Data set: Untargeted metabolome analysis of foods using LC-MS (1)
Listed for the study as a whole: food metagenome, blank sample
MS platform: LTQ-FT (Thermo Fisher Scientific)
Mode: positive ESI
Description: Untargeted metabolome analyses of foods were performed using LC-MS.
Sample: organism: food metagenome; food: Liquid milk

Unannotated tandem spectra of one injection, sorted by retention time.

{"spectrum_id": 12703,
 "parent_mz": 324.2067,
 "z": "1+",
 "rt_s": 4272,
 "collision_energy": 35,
 "peaks": [[212.113, 2], [268.160, 100]]}

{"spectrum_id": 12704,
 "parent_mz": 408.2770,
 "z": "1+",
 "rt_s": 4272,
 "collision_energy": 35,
 "peaks": [[175.180, 6], [177.230, 10], [201.061, 17], [218.869, 16], [225.178, 14], [230.922, 18], [235.016, 16], [253.177, 7], [267.313, 22], [283.172, 11], [285.058, 8], [286.856, 13], [340.941, 58], [343.403, 29], [366.809, 6], [373.378, 6], [377.042, 17], [390.356, 100], [391.146, 25], [398.854, 27]]}

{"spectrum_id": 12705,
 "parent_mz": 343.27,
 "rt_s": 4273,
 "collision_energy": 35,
 "peaks": [[108.989, 1], [122.156, 1], [123.082, 1], [135.065, 1], [155.023, 2], [167.814, 2], [207.260, 1], [215.057, 1], [247.251, 4], [265.224, 1], [269.058, 2], [299.154, 1], [307.382, 2], [315.391, 2], [325.252, 100], [326.204, 1]]}

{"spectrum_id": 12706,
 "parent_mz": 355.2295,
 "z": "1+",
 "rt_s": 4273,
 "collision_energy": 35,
 "peaks": [[183.128, 2], [210.998, 3], [252.769, 2], [309.262, 1], [313.819, 4], [337.265, 100]]}

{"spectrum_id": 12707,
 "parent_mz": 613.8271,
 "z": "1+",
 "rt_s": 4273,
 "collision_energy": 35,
 "peaks": [[284.158, 20], [397.340, 18], [410.180, 20], [423.069, 65], [433.145, 37], [473.254, 87], [505.046, 41], [539.108, 54], [553.284, 18], [583.317, 100], [595.049, 72], [596.064, 32]]}

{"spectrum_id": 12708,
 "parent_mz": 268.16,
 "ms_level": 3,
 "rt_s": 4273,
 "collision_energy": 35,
 "peaks": [[183.130, 1], [184.148, 1], [212.097, 100], [252.177, 6]]}

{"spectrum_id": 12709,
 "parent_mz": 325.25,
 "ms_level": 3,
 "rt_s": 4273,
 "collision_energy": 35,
 "peaks": [[109.013, 4], [131.003, 4], [136.985, 13], [140.892, 4], [142.990, 2], [151.101, 8], [155.146, 13], [157.151, 3], [159.161, 3], [160.945, 4], [165.128, 14], [171.183, 14], [173.104, 7], [177.314, 6], [187.190, 6], [201.050, 6], [214.246, 5], [215.218, 10], [225.121, 7], [229.390, 3], [233.249, 4], [236.996, 9], [243.082, 8], [244.940, 6], [247.310, 29], [249.570, 4], [264.969, 3], [307.236, 100]]}

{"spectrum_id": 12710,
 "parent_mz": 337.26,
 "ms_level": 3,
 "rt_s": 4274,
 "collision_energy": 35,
 "peaks": [[116.873, 9], [137.204, 9], [144.978, 4], [149.318, 10], [151.331, 18], [154.925, 11], [157.088, 9], [169.281, 5], [172.916, 12], [181.025, 14], [195.135, 7], [211.114, 15], [240.834, 9], [243.565, 16], [253.057, 9], [254.808, 10], [261.349, 15], [263.146, 10], [266.322, 3], [295.367, 9], [301.254, 19], [309.423, 11], [319.268, 100]]}

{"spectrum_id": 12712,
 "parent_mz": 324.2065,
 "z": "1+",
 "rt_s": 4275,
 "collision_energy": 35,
 "peaks": [[184.034, 1], [212.004, 3], [268.246, 100]]}

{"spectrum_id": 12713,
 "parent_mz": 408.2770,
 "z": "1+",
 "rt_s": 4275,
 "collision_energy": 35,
 "peaks": [[143.134, 47], [253.196, 51], [267.160, 14], [277.767, 16], [293.260, 62], [313.365, 65], [327.017, 20], [337.345, 33], [343.937, 51], [355.409, 100], [359.179, 18], [364.781, 32], [366.654, 25], [386.830, 30], [390.221, 29], [391.251, 52]]}

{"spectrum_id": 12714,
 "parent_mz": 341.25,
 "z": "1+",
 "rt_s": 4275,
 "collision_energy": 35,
 "peaks": [[137.104, 2], [162.932, 2], [229.259, 2], [265.274, 1], [293.723, 1], [307.225, 3], [308.086, 2], [324.665, 7], [325.276, 100]]}

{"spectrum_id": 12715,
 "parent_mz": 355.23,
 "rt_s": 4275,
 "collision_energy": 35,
 "peaks": [[115.910, 1], [146.965, 4], [156.875, 4], [183.069, 1], [189.055, 1], [193.197, 5], [207.168, 2], [225.246, 3], [233.153, 4], [257.144, 5], [258.273, 2], [261.262, 7], [277.290, 2], [285.119, 2], [288.305, 1], [297.240, 4], [309.349, 1], [313.868, 38], [319.169, 3], [331.898, 1], [337.264, 100], [346.977, 3]]}

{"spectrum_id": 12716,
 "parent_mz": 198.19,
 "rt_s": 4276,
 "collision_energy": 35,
 "peaks": [[68.964, 21], [72.054, 12], [79.007, 7], [83.023, 100], [93.127, 19], [107.047, 51], [109.150, 8], [110.984, 32], [114.108, 22], [120.999, 34], [124.855, 4], [128.078, 31], [135.011, 26], [151.994, 8], [156.181, 7], [180.110, 42]]}

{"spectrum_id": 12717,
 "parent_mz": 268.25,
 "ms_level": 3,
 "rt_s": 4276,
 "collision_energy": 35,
 "peaks": [[166.039, 2], [184.001, 2], [208.369, 1], [212.081, 100], [252.114, 5]]}

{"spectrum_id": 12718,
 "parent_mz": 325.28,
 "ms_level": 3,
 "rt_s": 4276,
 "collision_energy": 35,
 "peaks": [[95.015, 9], [110.897, 20], [137.151, 28], [142.916, 7], [151.136, 73], [167.072, 30], [171.273, 33], [175.195, 12], [182.953, 15], [211.272, 11], [225.246, 35], [229.425, 10], [237.338, 34], [247.068, 89], [251.314, 12], [255.184, 39], [269.143, 21], [271.442, 21], [297.416, 18], [307.386, 100]]}

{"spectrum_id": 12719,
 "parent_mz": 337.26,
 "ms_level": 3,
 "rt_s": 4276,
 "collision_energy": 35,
 "peaks": [[120.848, 2], [152.920, 7], [159.059, 10], [163.323, 10], [171.061, 5], [173.000, 4], [180.963, 11], [194.940, 4], [210.749, 18], [223.467, 9], [239.291, 6], [241.033, 6], [243.575, 4], [249.006, 18], [251.168, 14], [267.129, 5], [275.242, 9], [279.497, 12], [283.491, 5], [295.530, 20], [301.333, 12], [309.492, 33], [319.306, 100]]}

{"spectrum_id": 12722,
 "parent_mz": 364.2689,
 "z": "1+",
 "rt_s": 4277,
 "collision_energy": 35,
 "peaks": [[143.178, 54], [172.870, 13], [193.190, 24], [198.121, 23], [216.957, 11], [235.226, 8], [245.067, 12], [261.168, 8], [275.169, 9], [305.182, 51], [322.736, 15], [329.015, 75], [335.915, 9], [342.246, 19], [346.385, 100], [347.280, 42]]}

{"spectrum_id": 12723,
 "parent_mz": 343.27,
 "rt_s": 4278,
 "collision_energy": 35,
 "peaks": [[111.127, 2], [135.030, 1], [144.974, 3], [155.034, 2], [172.831, 3], [215.059, 2], [225.057, 3], [275.133, 1], [292.113, 1], [307.157, 5], [315.213, 10], [325.320, 100]]}

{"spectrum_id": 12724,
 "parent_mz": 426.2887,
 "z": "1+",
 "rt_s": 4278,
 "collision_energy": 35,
 "peaks": [[281.136, 19], [305.814, 37], [334.304, 19], [407.491, 16], [408.328, 100]]}

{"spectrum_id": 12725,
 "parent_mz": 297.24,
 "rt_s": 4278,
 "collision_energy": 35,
 "peaks": [[109.102, 2], [122.917, 5], [150.919, 1], [153.095, 1], [161.048, 3], [175.111, 2], [184.905, 2], [197.108, 3], [206.808, 2], [219.229, 3], [227.220, 4], [237.049, 1], [239.054, 9], [243.290, 2], [250.971, 4], [253.196, 2], [261.020, 3], [279.239, 100], [287.966, 5]]}

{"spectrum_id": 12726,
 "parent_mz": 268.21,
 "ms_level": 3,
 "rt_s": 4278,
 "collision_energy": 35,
 "peaks": [[121.112, 1], [212.111, 100], [252.200, 7]]}

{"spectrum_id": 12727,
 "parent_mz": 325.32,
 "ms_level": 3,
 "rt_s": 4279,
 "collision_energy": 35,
 "peaks": [[120.840, 13], [160.575, 5], [170.013, 50], [171.029, 21], [197.031, 26], [213.223, 10], [223.192, 17], [225.185, 8], [241.170, 12], [243.143, 24], [247.056, 6], [269.488, 29], [279.214, 8], [307.345, 100]]}

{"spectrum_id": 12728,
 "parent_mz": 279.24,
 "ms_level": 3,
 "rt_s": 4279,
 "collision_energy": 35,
 "peaks": [[109.198, 44], [118.974, 19], [131.078, 100], [135.160, 58], [173.224, 87], [197.100, 11], [221.336, 25], [223.183, 56], [235.134, 27], [243.216, 99], [249.162, 14], [260.715, 20]]}

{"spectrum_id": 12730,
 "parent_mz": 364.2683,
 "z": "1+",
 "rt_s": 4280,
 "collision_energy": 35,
 "peaks": [[110.934, 32], [112.991, 17], [120.919, 14], [135.049, 10], [136.957, 6], [148.956, 12], [157.074, 11], [244.947, 52], [271.859, 28], [278.961, 26], [305.219, 100], [315.077, 45], [343.832, 10], [346.071, 91], [347.326, 98]]}

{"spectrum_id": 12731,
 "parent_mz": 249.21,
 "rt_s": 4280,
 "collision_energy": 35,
 "peaks": [[100.978, 11], [114.947, 22], [132.882, 16], [134.912, 14], [153.066, 5], [161.020, 5], [172.999, 100], [175.063, 9], [188.803, 4], [206.990, 14], [231.169, 35]]}

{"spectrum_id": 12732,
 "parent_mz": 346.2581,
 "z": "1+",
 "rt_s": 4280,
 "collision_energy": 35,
 "peaks": [[125.023, 6], [153.149, 47], [188.883, 8], [190.925, 17], [209.264, 18], [211.131, 44], [228.080, 27], [235.260, 7], [241.214, 21], [261.857, 23], [275.111, 58], [279.221, 19], [283.228, 26], [293.159, 100], [297.141, 46], [303.337, 24], [305.057, 9], [315.163, 15], [328.321, 59], [329.148, 26]]}

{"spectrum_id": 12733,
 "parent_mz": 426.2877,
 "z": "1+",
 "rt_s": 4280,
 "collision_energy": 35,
 "peaks": [[248.900, 52], [357.144, 26], [384.989, 34], [408.423, 100]]}

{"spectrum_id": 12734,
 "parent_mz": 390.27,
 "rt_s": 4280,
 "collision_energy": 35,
 "peaks": [[203.034, 3], [299.192, 1], [300.046, 6], [300.915, 3], [323.099, 1], [326.144, 1], [334.010, 4], [337.416, 3], [339.245, 2], [341.224, 100], [346.054, 3], [347.142, 2], [355.098, 46], [359.140, 19], [372.168, 18], [372.921, 23]]}

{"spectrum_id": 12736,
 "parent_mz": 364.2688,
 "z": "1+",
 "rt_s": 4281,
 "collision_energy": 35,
 "peaks": [[111.054, 8], [129.085, 7], [152.946, 4], [173.142, 15], [185.181, 3], [199.107, 11], [209.253, 3], [213.191, 7], [215.032, 7], [226.759, 6], [233.802, 6], [241.257, 19], [244.984, 16], [286.991, 7], [295.152, 15], [296.929, 8], [305.122, 8], [310.348, 6], [315.298, 8], [329.019, 4], [336.260, 16], [346.145, 80], [347.211, 100]]}

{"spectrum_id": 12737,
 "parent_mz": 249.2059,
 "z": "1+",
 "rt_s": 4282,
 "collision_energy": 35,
 "peaks": [[113.948, 6], [114.864, 100], [133.161, 9], [143.106, 4], [173.078, 96], [175.067, 62], [191.061, 28], [193.047, 17], [207.077, 12], [221.099, 18], [231.066, 32]]}

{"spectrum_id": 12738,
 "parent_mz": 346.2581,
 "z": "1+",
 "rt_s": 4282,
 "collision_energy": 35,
 "peaks": [[99.108, 16], [110.904, 8], [123.082, 6], [139.131, 17], [157.182, 11], [176.891, 7], [183.164, 7], [191.111, 35], [195.031, 9], [206.993, 20], [209.140, 6], [213.134, 15], [221.051, 6], [222.981, 8], [227.285, 67], [249.131, 9], [255.265, 17], [257.133, 24], [263.892, 48], [267.084, 15], [275.309, 100], [290.320, 11], [293.170, 53], [296.977, 24], [310.852, 55], [328.325, 71], [329.224, 40], [337.411, 62]]}

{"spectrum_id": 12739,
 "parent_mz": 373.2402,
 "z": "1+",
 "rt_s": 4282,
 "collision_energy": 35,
 "peaks": [[129.139, 4], [173.222, 19], [207.043, 7], [215.177, 15], [223.189, 5], [253.308, 27], [263.239, 11], [273.288, 8], [310.058, 17], [323.867, 5], [355.276, 100]]}

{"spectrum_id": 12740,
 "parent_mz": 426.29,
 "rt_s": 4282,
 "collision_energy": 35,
 "peaks": [[267.301, 74], [337.960, 31], [408.432, 71], [409.158, 48], [411.338, 100], [417.729, 87]]}

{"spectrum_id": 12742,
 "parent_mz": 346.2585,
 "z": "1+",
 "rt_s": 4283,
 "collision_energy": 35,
 "peaks": [[130.149, 4], [138.919, 3], [144.051, 7], [155.044, 2], [165.017, 4], [181.227, 6], [184.873, 4], [191.174, 7], [193.037, 12], [195.082, 5], [201.110, 4], [209.030, 2], [220.747, 2], [243.269, 6], [247.270, 2], [249.152, 2], [255.190, 16], [267.302, 2], [275.140, 44], [279.260, 17], [293.346, 29], [297.220, 15], [309.774, 7], [310.727, 16], [315.050, 4], [315.694, 7], [328.229, 100], [329.184, 15]]}

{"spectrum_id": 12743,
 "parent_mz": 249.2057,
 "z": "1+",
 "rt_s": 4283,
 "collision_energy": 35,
 "peaks": [[109.013, 4], [114.945, 41], [126.931, 20], [133.150, 11], [173.129, 100], [174.893, 19], [187.064, 9], [203.119, 3], [231.162, 37]]}

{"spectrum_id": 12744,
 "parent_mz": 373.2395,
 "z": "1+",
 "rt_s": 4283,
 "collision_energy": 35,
 "peaks": [[161.189, 40], [167.012, 12], [170.966, 13], [172.958, 32], [190.858, 11], [205.162, 19], [233.077, 30], [235.197, 18], [239.019, 16], [258.237, 15], [279.135, 57], [286.938, 10], [294.099, 51], [309.078, 14], [312.007, 37], [324.219, 21], [325.706, 16], [337.097, 55], [342.309, 42], [355.399, 100]]}

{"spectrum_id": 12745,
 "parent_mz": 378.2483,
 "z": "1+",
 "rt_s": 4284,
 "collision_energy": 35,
 "peaks": [[110.878, 18], [115.075, 13], [121.035, 17], [126.908, 7], [134.989, 12], [162.104, 7], [179.231, 9], [188.210, 6], [188.947, 9], [213.215, 9], [227.099, 7], [231.112, 16], [233.096, 7], [234.270, 11], [239.198, 10], [246.074, 8], [279.153, 6], [289.138, 23], [292.301, 7], [298.886, 6], [329.244, 33], [332.029, 8], [339.188, 14], [341.133, 10], [342.902, 16], [347.159, 16], [360.313, 100], [361.218, 29]]}

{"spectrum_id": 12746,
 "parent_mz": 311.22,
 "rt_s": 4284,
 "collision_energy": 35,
 "peaks": [[106.862, 2], [147.120, 2], [155.168, 1], [163.119, 2], [167.023, 3], [177.043, 2], [194.883, 2], [197.079, 7], [209.093, 3], [211.110, 4], [218.833, 2], [235.095, 5], [238.931, 1], [253.175, 4], [265.087, 4], [270.095, 1], [275.185, 6], [283.290, 1], [291.287, 5], [293.186, 100]]}

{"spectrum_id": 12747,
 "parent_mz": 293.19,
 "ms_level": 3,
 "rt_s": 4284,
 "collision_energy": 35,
 "peaks": [[113.030, 7], [117.149, 5], [121.144, 10], [135.360, 10], [159.072, 6], [165.063, 3], [170.986, 3], [183.058, 11], [192.678, 9], [207.164, 11], [235.142, 31], [237.182, 4], [251.330, 16], [257.104, 24], [275.198, 100]]}

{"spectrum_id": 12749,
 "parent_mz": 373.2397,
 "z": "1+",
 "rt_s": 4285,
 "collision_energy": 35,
 "peaks": [[254.183, 14], [279.208, 79], [310.230, 17], [355.253, 100], [357.113, 22]]}

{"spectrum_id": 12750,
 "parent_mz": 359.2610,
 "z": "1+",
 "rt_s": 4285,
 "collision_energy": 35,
 "peaks": [[109.133, 2], [149.060, 5], [171.126, 2], [175.957, 6], [186.929, 2], [201.105, 5], [207.916, 2], [224.942, 10], [231.135, 4], [253.055, 7], [300.247, 4], [309.890, 4], [315.159, 3], [323.235, 6], [330.126, 5], [331.215, 2], [341.309, 100]]}

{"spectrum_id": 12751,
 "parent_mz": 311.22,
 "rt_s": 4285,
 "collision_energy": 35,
 "peaks": [[111.046, 2], [130.896, 4], [139.028, 2], [149.134, 1], [150.844, 4], [159.200, 2], [163.189, 4], [169.135, 7], [184.987, 1], [197.228, 6], [210.973, 6], [226.064, 2], [239.083, 3], [247.216, 2], [253.101, 8], [256.944, 4], [264.954, 11], [266.975, 3], [269.157, 3], [275.092, 13], [283.307, 4], [293.282, 100]]}

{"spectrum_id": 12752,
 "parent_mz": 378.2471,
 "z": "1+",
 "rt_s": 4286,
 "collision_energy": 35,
 "peaks": [[97.914, 33], [113.132, 16], [127.064, 40], [128.849, 14], [132.030, 12], [133.107, 20], [139.117, 10], [141.132, 14], [144.977, 23], [151.124, 16], [159.154, 11], [161.036, 10], [169.148, 28], [178.945, 22], [224.801, 14], [266.328, 23], [273.694, 25], [282.044, 8], [289.149, 31], [290.193, 16], [293.167, 23], [301.199, 12], [313.123, 12], [329.317, 10], [342.019, 32], [343.185, 23], [360.106, 100], [360.946, 56]]}

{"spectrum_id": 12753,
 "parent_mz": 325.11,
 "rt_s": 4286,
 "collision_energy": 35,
 "peaks": [[148.933, 1], [158.950, 2], [162.943, 1], [180.233, 2], [212.131, 5], [213.212, 1], [268.208, 100], [269.163, 70], [288.888, 5], [307.304, 14], [308.100, 1]]}

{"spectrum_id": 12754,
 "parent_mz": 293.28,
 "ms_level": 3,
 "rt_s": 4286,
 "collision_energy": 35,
 "peaks": [[123.078, 7], [175.110, 6], [176.440, 7], [181.097, 5], [209.186, 6], [215.033, 7], [221.272, 5], [233.271, 13], [234.974, 56], [239.371, 17], [257.375, 22], [265.322, 9], [275.331, 100]]}

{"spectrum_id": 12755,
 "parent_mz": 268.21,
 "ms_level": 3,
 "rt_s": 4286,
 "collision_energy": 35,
 "peaks": [[212.206, 100], [212.918, 3]]}

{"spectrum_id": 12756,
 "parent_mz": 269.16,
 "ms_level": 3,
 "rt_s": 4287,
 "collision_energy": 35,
 "peaks": [[149.927, 5], [166.147, 2], [167.069, 9], [185.133, 4], [212.145, 66], [213.072, 100], [253.225, 4]]}

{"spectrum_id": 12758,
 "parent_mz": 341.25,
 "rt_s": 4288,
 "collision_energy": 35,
 "peaks": [[107.028, 3], [120.940, 1], [133.137, 1], [146.991, 4], [161.080, 11], [170.990, 2], [173.029, 1], [183.818, 2], [191.135, 1], [210.756, 10], [231.079, 4], [245.199, 5], [258.900, 4], [285.084, 1], [295.214, 9], [297.073, 1], [299.349, 7], [305.373, 1], [323.373, 100]]}

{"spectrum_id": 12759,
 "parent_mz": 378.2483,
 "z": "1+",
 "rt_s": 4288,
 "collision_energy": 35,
 "peaks": [[121.006, 7], [125.055, 7], [127.009, 11], [145.082, 4], [146.925, 17], [151.012, 23], [166.884, 3], [176.092, 4], [192.796, 4], [199.901, 4], [206.945, 3], [215.207, 24], [239.007, 12], [241.259, 24], [247.122, 6], [257.208, 4], [259.002, 4], [288.220, 3], [289.074, 17], [292.071, 27], [297.316, 4], [329.360, 7], [337.017, 21], [343.225, 15], [360.341, 100], [361.223, 76]]}

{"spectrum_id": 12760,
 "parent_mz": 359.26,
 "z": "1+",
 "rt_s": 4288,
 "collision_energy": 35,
 "peaks": [[199.079, 2], [208.109, 3], [215.005, 2], [229.077, 7], [270.221, 3], [296.196, 4], [299.282, 5], [310.067, 2], [341.236, 100], [354.782, 4]]}

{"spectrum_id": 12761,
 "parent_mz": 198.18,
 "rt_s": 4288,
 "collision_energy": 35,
 "peaks": [[69.082, 17], [82.911, 14], [92.946, 12], [97.046, 37], [104.926, 19], [106.885, 100], [109.096, 8], [113.910, 8], [115.879, 13], [128.119, 25], [162.997, 62], [170.051, 18], [179.848, 12]]}
